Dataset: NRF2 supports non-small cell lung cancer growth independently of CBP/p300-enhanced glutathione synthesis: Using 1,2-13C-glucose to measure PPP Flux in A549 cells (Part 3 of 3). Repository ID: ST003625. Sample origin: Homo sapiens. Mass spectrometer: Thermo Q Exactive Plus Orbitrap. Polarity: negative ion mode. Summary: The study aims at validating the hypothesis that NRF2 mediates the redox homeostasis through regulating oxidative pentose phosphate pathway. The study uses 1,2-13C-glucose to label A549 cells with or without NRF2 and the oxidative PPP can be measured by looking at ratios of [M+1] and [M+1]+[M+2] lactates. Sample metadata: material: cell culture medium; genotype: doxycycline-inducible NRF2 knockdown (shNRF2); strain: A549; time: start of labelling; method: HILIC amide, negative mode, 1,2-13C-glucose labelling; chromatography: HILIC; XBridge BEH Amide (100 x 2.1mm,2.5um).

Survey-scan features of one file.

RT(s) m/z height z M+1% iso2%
366 377.062 2.4e5 - - -
366 117.927 9.0e5 - - -
366 243.033 1.6e5 - - -
367 125.899 2.6e5 - - -
367 76.969 1.0e5 - - -
367 142.016 1.2e5 - - -
367 364.562 7.6e4 - - -
367 197.997 7.5e4 - - -
368 123.901 6.5e5 - - -
368 388.812 7.8e4 - - -
368 116.933 4.5e5 - - -
368 374.992 3.4e5 - - -
368 112.954 3.3e5 - - -
368 216.994 7.6e4 - - -
369 383.317 1.3e5 - - -
369 155.063 7.2e4 - - -
369 328.046 7.0e4 - - -
370 117.927 8.7e5 - - -
370 62.002 1.8e5 - - -
370 219.007 1.6e5 - - -
370 365.054 2.1e5 - - -
370 125.899 2.6e5 - - -
370 216.900 7.0e4 - - -
371 117.927 9.0e5 - - -
371 123.901 6.2e5 - - -
371 155.005 2.2e5 - - -
371 383.066 1.9e5 - - -
371 352.928 7.2e4 - - -
371 377.731 7.8e4 - - -
372 95.951 3.7e5 - - -
372 217.013 1.2e5 - - -
372 217.106 7.4e4 - - -
373 117.927 8.5e5 - - -
373 137.026 7.3e4 - - -
373 94.979 1.1e6 - - -
373 125.899 2.3e5 - - -
373 155.063 8.9e4 - - -
374 154.995 8.3e4 - - -
375 125.899 2.0e5 - - -
375 164.512 7.0e4 - - -
375 365.556 9.5e4 - - -
375 146.907 9.1e4 - - -
375 120.021 8.6e4 - - -
376 169.877 1.2e5 - - -
376 279.997 9.0e4 - - -
376 216.992 7.4e4 - - -
376 76.969 9.7e4 - - -
376 116.933 4.7e5 - - -
376 125.899 2.2e5 - - -
376 217.011 1.4e5 - - -
376 154.938 9.7e4 - - -
376 279.000 9.3e4 - - -
376 116.886 6.6e4 - - -
377 60.001 1.7e5 - - -
377 282.545 1.2e5 - - -
377 117.927 8.5e5 - - -
377 224.877 1.0e5 - - -
379 117.927 1.0e6 - - -
379 155.064 9.1e4 - - -
379 125.899 2.2e5 - - -
380 116.933 4.3e5 - - -
380 164.011 2.3e5 - - -
380 154.940 7.9e4 - - -
381 137.026 7.6e4 - - -
381 125.899 1.9e5 - - -
381 217.106 7.1e4 - - -
381 216.992 8.2e4 - - -
382 117.927 8.8e5 - - -
382 61.019 1.7e5 - - -
382 155.063 8.8e4 - - -
382 116.968 7.2e4 - - -
383 125.899 2.1e5 - - -
383 377.396 1.6e5 - - -
383 384.389 8.7e4 3 59 -
384 511.091 7.6e4 - - -
384 117.927 8.8e5 - - -
384 137.026 8.5e4 - - -
384 60.001 1.5e5 - - -
385 511.425 7.3e4 - - -
386 116.933 4.6e5 - - -
386 94.979 1.2e6 - - -
386 117.927 9.7e5 - - -
387 456.995 9.7e4 - - -
387 155.063 9.5e4 - - -
387 314.980 7.2e4 - - -
387 125.899 2.1e5 - - -
387 94.979 1.2e6 - - -
387 165.021 7.3e4 - - -
387 116.968 6.7e4 - - -
388 383.568 6.8e4 - - -
388 61.989 1.5e5 - - -
389 125.899 2.3e5 - - -
390 76.969 1.1e5 - - -
391 125.899 1.8e5 - - -
391 172.949 6.8e4 - - -
391 116.933 3.9e5 - - -
392 94.979 1.1e6 1 6 3
392 117.927 9.7e5 - - -
392 155.064 9.6e4 - - -
392 217.106 7.0e4 - - -
393 125.899 1.8e5 - - -
393 142.016 1.1e5 - - -
394 125.899 2.0e5 - - -
395 117.927 1.0e6 - - -
396 172.965 7.3e4 - - -
396 116.968 7.0e4 - - -
396 60.031 1.5e5 - - -
396 155.063 9.0e4 - - -
397 383.317 1.0e5 - - -
397 117.927 9.5e5 - - -
397 384.389 8.1e4 - - -
397 377.731 8.4e4 - - -
397 364.562 7.1e4 - - -
398 125.899 2.0e5 - - -
398 155.070 8.5e4 - - -
398 282.545 6.7e4 - - -
398 117.927 9.5e5 - - -
398 76.969 9.8e4 - - -
399 94.979 1.1e6 - - -
399 116.933 3.6e5 - - -
399 217.011 1.2e5 - - -
400 155.063 9.1e4 - - -
401 94.979 1.1e6 - - -
402 169.876 1.1e5 - - -
402 175.060 7.1e4 - - -
403 117.927 9.8e5 - - -
403 172.949 6.7e4 - - -
403 94.979 1.1e6 - - -
403 137.026 8.1e4 - - -
403 62.003 2.5e5 - - -
403 125.899 1.8e5 - - -
403 155.063 9.8e4 - - -
403 116.968 6.8e4 - - -
404 172.949 6.7e4 - - -
405 172.965 7.0e4 - - -
405 60.017 9.2e4 - - -
405 116.886 7.4e4 - - -
406 125.899 2.0e5 - - -
406 60.001 1.5e5 - - -
406 94.979 1.1e6 - - -
406 154.938 9.8e4 - - -
407 309.171 7.0e4 - - -
407 137.026 7.9e4 - - -
407 364.562 6.8e4 - - -
407 117.927 9.8e5 - - -
407 134.046 4.1e5 - - -
407 282.545 6.7e4 - - -
407 172.949 7.1e4 - - -
408 116.968 7.3e4 - - -
408 125.899 1.6e5 - - -
409 117.927 9.9e5 - - -
409 135.944 8.0e5 - - -
409 155.063 1.0e5 - - -
409 94.979 1.2e6 - - -
410 125.899 2.1e5 - - -
410 117.927 1.0e6 - - -
410 116.933 3.7e5 - - -
411 172.884 6.8e4 - - -
411 377.396 1.1e5 - - -
412 172.949 7.6e4 - - -
413 154.994 1.3e5 - - -
413 116.923 7.0e4 - - -
414 125.899 1.7e5 - - -
414 76.969 1.1e5 - - -
414 155.063 1.0e5 - - -
414 173.031 7.5e4 - - -
415 383.066 9.5e4 - - -
415 116.968 8.4e4 - - -
415 136.990 4.9e5 - - -
415 137.939 3.1e5 - - -
415 155.007 1.1e5 - - -
415 76.969 1.3e5 - - -
416 117.927 1.1e6 - - -
416 155.004 2.5e5 - - -
417 94.979 1.2e6 - - -
417 61.019 1.4e5 - - -
417 172.949 7.5e4 - - -
417 60.018 2.0e5 - - -
417 60.001 1.5e5 - - -
418 125.899 1.8e5 - - -
419 60.019 2.0e5 - - -
419 116.933 3.5e5 - - -
419 116.923 6.8e4 - - -
420 125.899 1.6e5 - - -
420 96.968 9.7e5 - - -
420 155.064 1.0e5 - - -
421 125.899 1.6e5 - - -
422 117.927 1.0e6 - - -
422 117.927 1.1e6 - - -
422 173.031 8.1e4 - - -
422 116.968 7.8e4 - - -
423 155.063 1.0e5 - - -
423 125.899 1.4e5 - - -
423 116.923 6.7e4 - - -
424 172.949 7.4e4 - - -
425 116.933 3.7e5 - - -
425 60.001 1.5e5 - - -
425 156.943 1.3e5 - - -
426 61.019 1.2e5 - - -
426 172.949 8.6e4 - - -
426 117.927 1.1e6 - - -
427 155.064 1.0e5 - - -
427 116.968 7.9e4 - - -
428 154.938 1.1e5 - - -
428 172.884 7.5e4 - - -
428 125.899 2.0e5 - - -
430 135.944 8.7e5 - - -
430 76.969 1.2e5 - - -
430 155.063 1.1e5 - - -
430 173.031 7.4e4 - - -
430 96.968 9.3e5 - - -
430 116.968 8.0e4 - - -
430 116.923 7.1e4 - - -
431 125.899 2.0e5 - - -
431 172.949 8.4e4 - - -
431 169.876 8.4e4 - - -
432 96.968 8.3e5 - - -
432 172.950 6.7e4 - - -
432 61.019 1.5e5 - - -
432 116.923 7.5e4 - - -
433 117.927 1.1e6 - - -
433 60.001 1.6e5 - - -
433 217.011 1.2e5 - - -
433 154.938 1.1e5 - - -
433 172.883 7.5e4 - - -
434 60.019 2.1e5 - - -
434 76.969 1.3e5 - - -
434 383.317 6.9e4 - - -
435 117.927 1.1e6 - - -
435 125.899 1.7e5 - - -
435 137.026 9.5e4 - - -
436 116.933 3.7e5 - - -
436 94.979 1.2e6 - - -
436 234.983 7.5e4 - - -
436 116.933 4.2e5 - - -
436 169.876 9.0e4 - - -
436 327.003 8.7e4 - - -
437 117.927 1.2e6 - - -
437 248.990 7.3e4 - - -
437 258.958 6.8e4 - - -
437 60.019 2.0e5 - - -
438 125.899 2.1e5 - - -
439 76.969 1.4e5 - - -
440 96.968 8.6e5 - - -
440 142.019 3.2e5 - - -
440 60.031 1.5e5 - - -
440 116.968 8.4e4 - - -
440 116.923 6.6e4 - - -
440 217.011 1.2e5 - - -
440 155.063 1.1e5 - - -
440 173.031 6.9e4 - - -
440 117.927 1.1e6 - - -
441 96.968 8.2e5 - - -
441 125.899 2.0e5 - - -
441 155.007 1.2e5 - - -
441 172.949 7.3e4 - - -
442 377.396 9.7e4 - - -
442 154.995 9.9e4 - - -
442 169.876 9.6e4 - - -
442 173.081 7.3e4 - - -
442 172.884 6.9e4 - - -
443 116.933 4.0e5 - - -
443 61.019 1.6e5 - - -
443 116.923 7.0e4 - - -
443 60.019 2.3e5 - - -
443 117.927 1.2e6 - - -
443 155.004 3.0e5 - - -
444 123.901 5.0e5 - - -
444 116.968 6.8e4 - - -
444 116.929 2.0e5 - - -
444 137.026 8.9e4 - - -
444 60.001 1.4e5 - - -
444 154.938 1.1e5 - - -
445 125.899 2.0e5 - - -
445 99.924 1.2e5 - - -
446 142.019 2.7e5 - - -
446 125.899 2.1e5 - - -
447 96.968 8.2e5 - - -
447 155.063 1.1e5 - - -
447 173.030 7.0e4 - - -
448 116.968 8.8e4 - - -
448 383.317 6.9e4 - - -
449 172.949 7.2e4 - - -
449 116.923 6.7e4 - - -
449 142.019 2.9e5 - - -
449 377.396 8.3e4 - - -
449 154.937 1.0e5 - - -
450 172.950 7.4e4 - - -
450 117.927 1.2e6 - - -
450 125.899 1.8e5 - - -
450 136.990 4.9e5 - - -
451 96.968 7.8e5 - - -
452 136.990 4.8e5 - - -
452 383.317 6.8e4 - - -
452 116.933 4.4e5 - - -
452 137.026 1.0e5 - - -
452 172.949 8.0e4 - - -
453 125.899 2.0e5 - - -
453 157.050 2.0e5 - - -
453 154.938 1.1e5 - - -
453 172.884 7.4e4 - - -
453 123.055 7.2e4 - - -
453 201.076 7.0e4 - - -
453 383.066 6.8e4 - - -
454 116.923 7.8e4 - - -
454 134.046 6.1e5 - - -
454 125.899 1.6e5 - - -
455 61.019 1.5e5 - - -
455 393.905 6.6e4 - - -
456 60.019 1.8e5 - - -
456 142.019 2.5e5 - - -
456 155.063 1.1e5 - - -
457 76.969 1.1e5 - - -
457 116.923 8.9e4 - - -
457 116.968 8.7e4 - - -
457 173.030 7.0e4 - - -
458 116.933 4.9e5 - - -
458 136.990 4.9e5 - - -
458 217.011 1.4e5 - - -
458 169.876 9.4e4 - - -
459 125.899 2.1e5 - - -
460 172.949 8.0e4 - - -
460 137.026 8.3e4 - - -
460 76.969 1.2e5 - - -
461 135.944 9.1e5 - - -
461 142.019 3.0e5 - - -
461 125.899 2.2e5 - - -
462 116.886 9.5e4 - - -
462 172.884 7.2e4 - - -
462 154.938 1.1e5 - - -
463 142.019 2.6e5 - - -
463 125.899 2.1e5 - - -
465 99.924 1.2e5 - - -
465 155.064 1.1e5 - - -
465 116.969 9.0e4 - - -
465 106.040 7.4e4 - - -
465 95.980 6.9e4 - - -
465 60.001 1.4e5 - - -
466 137.026 9.4e4 - - -
467 96.968 7.2e5 - - -
467 62.003 2.7e5 - - -
467 142.019 2.5e5 - - -
467 116.933 4.3e5 - - -
467 155.063 1.1e5 - - -
467 116.968 9.2e4 - - -
467 125.899 1.9e5 - - -
467 116.923 7.3e4 - - -
468 76.969 1.2e5 - - -
468 428.838 8.1e4 - - -
469 76.968 1.2e5 - - -
471 155.063 9.7e4 - - -
471 116.968 7.7e4 - - -
471 96.968 7.2e5 - - -
471 116.923 7.8e4 - - -
471 172.949 7.5e4 - - -
471 62.002 1.9e5 - - -
471 117.927 1.2e6 - - -
471 134.046 6.0e5 - - -
471 142.019 2.8e5 - - -
471 154.938 1.1e5 - - -
472 61.971 2.6e5 - - -
473 125.899 2.5e5 - - -
473 60.019 2.1e5 - - -
473 99.924 1.2e5 - - -
473 116.923 6.8e4 - - -
474 116.933 5.3e5 - - -
474 154.940 8.1e4 - - -
474 137.026 8.6e4 - - -
475 116.968 8.7e4 - - -
477 96.968 6.3e5 - - -
478 172.949 8.8e4 - - -
478 137.026 7.1e4 - - -
